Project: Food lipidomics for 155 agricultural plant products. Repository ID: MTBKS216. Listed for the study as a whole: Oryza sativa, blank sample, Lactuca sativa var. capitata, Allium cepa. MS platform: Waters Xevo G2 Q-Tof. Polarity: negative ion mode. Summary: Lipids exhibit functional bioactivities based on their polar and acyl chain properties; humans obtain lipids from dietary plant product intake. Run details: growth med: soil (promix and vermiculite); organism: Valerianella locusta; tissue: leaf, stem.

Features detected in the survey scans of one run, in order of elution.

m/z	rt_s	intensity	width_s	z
852.644	375	5.0e2	9	1
465.467	375	3.8e2	3	-
255.823	375	2.9e2	3	-
101.934	375	2.6e2	9	-
952.531	376	1.9e2	4	-
937.548	376	5.8e2	5	-
591.567	376	4.1e2	3	-
693.447	376	3.0e2	3	-
841.648	377	6.4e2	8	-
875.659	377	3.6e2	3	-
549.516	377	2.2e2	1	-
199.808	377	7.8e2	6	-
592.583	377	3.3e2	4	-
826.630	377	3.0e2	3	-
123.058	378	4.4e2	3	-
1057.774	378	4.2e2	2	-
221.845	378	3.2e2	3	-
842.595	378	4.2e2	4	-
671.466	379	8.3e2	5	-
219.844	379	6.7e2	4	-
827.635	379	2.2e2	2	-
1442.910	379	6.6e2	3	-
915.682	379	6.1e2	2	-
1055.754	379	5.2e2	3	-
142.883	379	3.7e2	6	-
322.717	379	2.4e2	2	-
940.539	379	3.3e2	2	-
1439.902	380	5.5e2	5	-
130.043	380	2.2e2	6	-
671.456	380	8.0e2	1	-
144.882	380	5.2e2	1	-
1017.754	380	2.6e2	3	-
873.652	380	2.1e2	3	-
564.541	380	2.1e2	8	-
931.672	380	1.9e2	2	-
870.639	380	8.1e2	5	-
148.051	380	3.4e2	1	-
1464.896	380	2.2e2	2	-
102.935	380	1.9e2	3	-
480.487	380	8.2e2	2	-
828.657	380	6.4e2	2	-
710.672	380	5.2e2	3	-
1058.757	380	4.4e2	5	-
533.487	380	3.1e2	1	-
926.660	380	3.0e2	2	-
187.938	380	2.3e2	5	-
136.052	380	2.2e2	3	-
160.846	381	5.1e2	1	-
716.636	381	4.0e2	3	-
886.653	381	3.0e2	3	-
134.038	381	2.6e2	3	-
627.599	381	2.4e2	2	-
324.712	381	8.4e2	2	-
726.661	381	7.3e2	5	-
727.668	381	6.8e2	2	-
717.634	381	3.0e2	3	-
905.654	381	2.1e2	2	-
697.481	381	3.1e2	3	-
888.680	381	3.0e2	3	-
746.645	382	8.7e2	5	-
764.606	382	6.4e2	3	-
938.528	382	4.7e2	6	-
743.652	382	3.5e2	2	-
757.667	382	6.9e2	2	-
1439.899	382	5.4e2	2	-
1057.758	382	4.9e2	2	-
748.637	382	4.4e2	3	-
710.663	382	4.0e2	2	1
1445.930	382	1.8e2	2	-
669.444	382	6.6e2	5	-
696.471	382	3.6e2	1	-
802.553	382	3.5e2	2	-
1440.881	382	2.8e2	3	-
116.931	382	2.2e2	1	-
485.271	382	2.0e2	2	-
1104.733	383	8.0e2	2	-
1007.777	383	6.3e2	2	-
1055.755	383	8.3e2	1	-
913.682	383	3.2e2	2	-
257.821	383	3.2e2	1	-
693.453	383	2.6e2	2	-
1105.721	383	2.4e2	1	-
739.679	383	8.6e2	2	-
773.652	383	6.7e2	2	-
869.549	383	5.1e2	3	1
873.678	383	4.8e2	2	-
106.041	383	3.6e2	1	-
1539.887	383	2.2e2	3	-
174.956	383	1.9e2	2	-
886.658	383	4.0e2	2	-
221.841	383	2.1e2	2	-
556.482	383	1.9e2	4	-
874.696	383	1.9e2	3	-
937.540	384	6.4e2	3	-
219.846	384	5.3e2	7	-
591.571	384	5.2e2	5	-
916.707	384	3.1e2	2	-
748.631	384	3.1e2	1	-
747.641	384	3.0e2	2	-
871.616	384	2.1e2	2	-
199.805	384	6.8e2	5	-
757.654	384	5.6e2	2	-
672.469	384	5.0e2	4	-
882.641	384	5.9e2	4	-
1103.740	384	5.5e2	3	-
759.648	384	5.3e2	3	-
231.931	384	2.8e2	2	-
821.621	384	3.0e2	2	-
1106.714	384	2.7e2	2	-
137.040	384	2.5e2	3	-
1044.781	384	2.4e2	1	-
695.467	385	8.6e2	6	-
790.620	385	6.9e2	3	1
1063.722	385	4.8e2	1	-
883.657	385	4.7e2	1	-
760.644	385	4.7e2	4	-
671.457	385	7.9e2	2	-
785.663	385	6.3e2	4	1
155.862	385	3.8e2	2	-
882.654	385	3.8e2	4	-
1056.785	385	3.5e2	4	-
802.558	385	2.4e2	2	-
1463.887	385	7.5e2	2	-
870.610	385	6.7e2	1	-
840.567	385	2.8e2	4	1
142.883	385	2.6e2	2	-
160.841	385	2.2e2	5	-
915.707	385	4.4e2	2	-
731.624	385	3.0e2	3	-
221.845	385	2.7e2	2	-
139.012	385	1.9e2	2	-
842.597	386	4.2e2	3	1
158.896	386	3.3e2	2	-
1444.925	386	3.0e2	3	-
939.579	386	2.0e2	2	-
884.652	386	3.0e2	2	-
555.482	386	2.8e2	7	-
1031.759	386	6.5e2	2	-
686.603	386	5.6e2	3	-
696.460	386	4.2e2	2	-
124.054	386	2.5e2	4	-
113.002	386	2.4e2	2	-
322.714	386	3.7e2	3	-
761.636	386	2.1e2	3	-
479.482	387	4.8e2	1	-
577.570	387	2.6e2	1	-
162.843	387	2.5e2	5	-
144.880	387	6.9e2	6	-
199.807	387	5.5e2	2	-
136.054	387	2.6e2	2	-
640.609	387	6.8e2	3	-
162.896	387	6.0e2	2	-
938.521	387	3.9e2	3	-
630.541	387	3.6e2	3	-
101.932	387	2.2e2	2	-
231.928	387	2.8e2	2	-
937.546	388	4.8e2	3	-
852.645	388	3.8e2	1	-
692.657	388	2.6e2	2	-
187.940	388	2.0e2	3	-
695.474	388	8.1e2	3	1
123.056	388	3.0e2	3	-
939.546	388	2.1e2	4	-
195.810	388	7.2e2	1	-
605.587	388	4.4e2	5	-
517.464	388	3.1e2	1	-
577.558	388	5.0e2	3	-
870.626	388	3.7e2	2	-
854.644	389	5.9e2	3	-
1033.786	389	2.6e2	3	-
494.504	389	2.8e2	1	-
868.598	389	6.2e2	2	-
802.576	389	3.4e2	3	-
697.486	389	3.0e2	6	-
322.715	389	5.1e2	2	-
871.616	389	4.8e2	1	-
762.597	389	2.8e2	4	-
571.508	389	2.7e2	2	-
951.507	389	2.2e2	3	-
485.283	389	2.1e2	2	-
255.824	390	3.3e2	3	-
144.884	390	5.2e2	1	-
869.574	390	4.0e2	2	-
517.457	390	2.4e2	3	-
138.019	390	2.3e2	2	-
591.579	390	2.7e2	6	1
915.694	391	5.0e2	6	-
137.008	391	3.8e2	2	-
1082.796	391	2.3e2	3	-
221.838	391	5.3e2	1	-
142.883	391	4.6e2	4	-
320.716	391	4.0e2	5	-
764.604	391	8.9e2	4	1
195.813	391	7.1e2	6	-
1032.778	391	6.6e2	6	-
764.614	391	8.0e2	5	1
577.564	391	5.8e2	3	-
928.698	391	2.6e2	3	-
696.467	392	4.3e2	3	-
1439.907	392	2.3e2	2	-
134.033	392	2.2e2	3	-
493.506	392	7.5e2	2	1
1081.788	392	5.5e2	4	-
606.597	392	4.3e2	2	-
107.024	392	3.1e2	2	-
124.052	392	3.0e2	3	-
855.665	392	5.6e2	4	-
110.034	392	5.0e2	3	-
672.463	392	4.7e2	2	-
938.533	392	4.4e2	5	1
1033.783	392	4.3e2	3	-
763.590	392	3.7e2	2	-
605.585	392	7.9e2	7	-
134.892	392	3.9e2	3	-
705.489	392	3.7e2	4	-
199.804	392	3.4e2	2	-
578.566	392	2.4e2	4	-
691.435	392	1.9e2	3	-
697.477	393	2.4e2	3	-
195.809	394	8.3e2	7	-
669.450	394	6.5e2	5	-
608.495	394	4.0e2	4	-
1129.758	394	2.7e2	3	-
868.604	394	2.0e2	7	-
547.510	394	8.1e2	3	-
802.556	394	3.6e2	5	-
159.984	394	3.0e2	3	-
1539.849	395	2.1e2	2	-
740.685	395	6.9e2	3	-
686.608	395	2.1e2	3	-
695.468	396	9.0e2	6	-
144.880	396	4.8e2	2	-
226.903	396	4.3e2	3	-
763.605	396	3.2e2	3	-
465.460	396	2.6e2	2	-
731.656	396	2.3e2	2	-
1464.911	396	2.0e2	4	-
109.041	396	8.6e2	7	-
855.654	396	2.6e2	2	-
826.571	396	2.2e2	2	-
1057.795	396	4.6e2	7	-
160.844	396	2.7e2	2	-
869.608	396	2.0e2	3	-
671.477	396	7.9e2	4	-
915.686	396	6.0e2	2	-
1031.791	396	4.7e2	1	-
730.646	396	3.6e2	2	-
159.978	396	2.5e2	2	-
877.671	397	4.0e2	2	-
116.929	397	2.7e2	2	-
842.584	397	2.3e2	2	-
938.528	397	3.3e2	6	-
1441.925	398	8.2e2	2	-
888.691	398	6.4e2	2	-
1058.795	398	4.8e2	4	-
1541.918	398	2.2e2	2	-
430.632	398	2.2e2	3	-
691.429	398	2.1e2	2	-
199.804	398	4.6e2	2	-
774.658	398	2.2e2	2	-
799.678	398	8.7e2	3	1
219.846	398	5.1e2	5	-
150.069	398	2.7e2	2	-
898.687	398	2.4e2	1	-
697.492	398	3.2e2	3	-
1446.967	398	2.7e2	2	-
737.687	398	2.3e2	2	-
800.549	398	2.2e2	1	-
824.536	398	1.9e2	3	-
577.555	398	1.9e2	2	-
783.703	399	6.6e2	2	-
106.037	399	3.4e2	2	-
896.676	399	7.7e2	3	-
485.288	399	4.1e2	4	-
800.675	399	3.4e2	3	-
868.591	399	2.6e2	1	-
670.457	399	2.0e2	5	-
784.687	399	1.8e2	2	-
195.812	399	9.0e2	6	-
896.666	399	6.4e2	4	-
698.495	399	3.7e2	3	-
187.946	399	1.9e2	2	-
928.692	399	1.8e2	4	-
773.669	399	8.0e2	3	-
951.515	399	4.8e2	6	-
142.882	399	4.7e2	4	-
1446.947	399	4.3e2	5	-
897.673	400	7.9e2	3	1
888.712	400	6.4e2	1	-
1008.787	400	2.9e2	3	-
322.716	400	2.5e2	2	-
1466.934	400	2.3e2	3	-
700.629	400	3.6e2	2	-
654.618	400	5.3e2	2	-
752.684	400	3.1e2	4	-
619.612	400	2.6e2	2	-
121.042	400	2.0e2	1	-
868.611	400	4.4e2	2	-
802.553	400	3.4e2	2	-
697.469	400	3.2e2	2	-
619.598	400	2.8e2	2	-
673.474	400	2.2e2	2	-
144.879	400	1.9e2	3	-
1441.914	401	8.0e2	3	-
1445.949	401	7.7e2	4	-
693.458	401	3.8e2	3	-
159.978	401	3.5e2	2	-
752.674	401	2.0e2	4	-
914.696	401	4.4e2	2	-
696.479	401	4.2e2	2	-
1059.822	401	3.5e2	1	-
826.560	401	2.0e2	3	-
1007.781	401	4.5e2	3	-
870.636	401	5.0e2	3	-
764.614	401	2.7e2	3	-
225.798	401	2.6e2	1	-
150.065	401	2.4e2	3	-
127.052	402	2.8e2	2	-
1441.936	402	6.5e2	3	-
669.459	402	5.3e2	2	-
842.590	402	4.2e2	2	-
849.600	402	4.2e2	2	-
148.052	402	2.6e2	2	-
1008.805	402	5.0e2	2	-
694.470	402	4.9e2	1	-
106.040	402	3.2e2	1	-
800.540	402	2.2e2	2	-
219.845	403	5.5e2	4	-
144.882	403	5.0e2	6	-
938.531	403	4.4e2	3	-
774.653	403	2.2e2	2	-
619.601	403	3.9e2	3	-
199.807	403	3.8e2	4	-
1441.922	403	6.9e2	7	-
763.609	403	4.1e2	4	-
693.452	403	3.7e2	2	-
1084.811	403	3.6e2	2	-
673.485	403	2.1e2	4	-
261.891	403	3.0e2	2	-
951.531	403	2.9e2	2	-
915.699	404	2.7e2	3	-
101.931	404	2.6e2	2	-
124.054	404	2.2e2	2	-
849.603	404	5.5e2	1	-
826.550	404	2.8e2	2	-
769.440	404	2.4e2	2	-
669.450	404	6.6e2	2	-
1465.928	404	3.5e2	4	-
697.482	405	4.0e2	3	-
939.535	405	2.4e2	3	-
871.600	405	3.5e2	2	-
764.615	405	2.9e2	1	-
1539.886	405	2.7e2	4	-
696.481	405	4.4e2	3	-
106.040	405	2.9e2	3	-
1543.894	405	2.3e2	2	-
1034.807	405	2.1e2	2	-
670.469	405	1.9e2	4	-
916.712	405	4.8e2	1	-
1083.803	406	7.4e2	2	1
952.531	406	3.8e2	1	-
802.564	406	2.9e2	2	-
694.451	406	2.0e2	3	-
320.718	406	3.4e2	4	-
221.845	406	2.8e2	3	-
159.977	406	2.3e2	5	-
507.511	406	2.2e2	1	-
219.842	406	4.3e2	3	-
142.882	407	5.8e2	4	-
494.506	407	3.6e2	4	-
110.039	407	2.7e2	2	-
1033.802	407	6.6e2	2	-
1035.790	407	4.4e2	3	-
654.614	407	2.9e2	2	-
136.054	407	2.3e2	1	-
187.941	407	2.2e2	2	-
565.556	407	1.9e2	1	-
199.804	407	4.1e2	7	-
494.495	407	3.2e2	2	-
669.448	408	5.7e2	4	-
1034.791	408	4.6e2	4	-
324.720	408	2.1e2	2	-
693.448	409	3.5e2	3	-
508.508	409	2.5e2	2	-
124.056	409	3.7e2	2	-
824.552	409	2.1e2	3	-
937.526	409	7.7e2	3	-
842.594	409	2.3e2	3	-
1468.937	409	1.8e2	2	-
672.481	410	4.1e2	1	-
137.026	410	3.4e2	2	-
159.977	410	3.0e2	3	-
1033.789	410	5.1e2	2	-
144.887	410	2.9e2	1	-
868.611	410	2.6e2	2	-
116.926	410	2.3e2	2	-
559.511	410	3.7e2	2	-
123.058	410	3.2e2	3	-
288.757	410	4.8e2	2	-
939.532	410	2.5e2	3	-
